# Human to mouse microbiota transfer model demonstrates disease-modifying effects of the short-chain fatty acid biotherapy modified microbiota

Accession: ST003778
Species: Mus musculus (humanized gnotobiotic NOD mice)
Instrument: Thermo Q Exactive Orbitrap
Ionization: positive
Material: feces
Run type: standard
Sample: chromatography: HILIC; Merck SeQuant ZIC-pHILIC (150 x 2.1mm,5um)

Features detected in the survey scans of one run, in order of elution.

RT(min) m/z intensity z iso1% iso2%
6.56 184.9206 3.0e5 - - -
6.56 240.1428 2.6e5 - - -
6.56 143.0343 1.8e5 - - -
6.59 142.0866 3.0e5 - - -
6.59 272.1860 3.0e5 - - -
6.59 313.1761 2.4e5 - - -
6.59 127.0868 2.1e5 - - -
6.61 701.4938 5.3e5 - - -
6.61 417.1592 3.0e5 - - -
6.61 343.3073 2.8e5 - - -
6.61 314.1808 2.4e5 - - -
6.61 85.0639 1.2e5 - - -
6.63 162.0226 4.9e5 - - -
6.63 497.3378 3.2e5 - - -
6.63 228.1232 3.0e5 - - -
6.63 200.0050 2.7e5 - - -
6.63 127.0755 2.6e5 - - -
6.63 214.1081 2.1e5 - - -
6.63 273.1212 2.1e5 - - -
6.63 343.1543 1.6e5 - - -
6.63 402.8840 1.6e5 - - -
6.63 158.1176 1.1e5 - - -
6.64 173.0812 2.2e5 - - -
6.64 155.0708 2.1e5 - - -
6.64 256.1656 2.0e5 - - -
6.64 192.0658 1.6e5 - - -
6.64 130.0867 1.4e5 - - -
6.66 174.0556 5.0e5 - - -
6.66 176.0382 3.9e5 - - -
6.66 340.3267 2.5e5 - - -
6.66 207.0645 1.8e5 - - -
6.66 120.0810 1.4e5 - - -
6.66 239.1504 1.4e5 - - -
6.66 144.0656 1.2e5 - - -
6.67 260.1861 5.9e5 - - -
6.67 326.2178 4.8e5 - - -
6.67 132.1021 2.6e5 - - -
6.67 166.1076 2.0e5 - - -
6.67 230.1392 1.8e5 - - -
6.67 155.1185 1.3e5 - - -
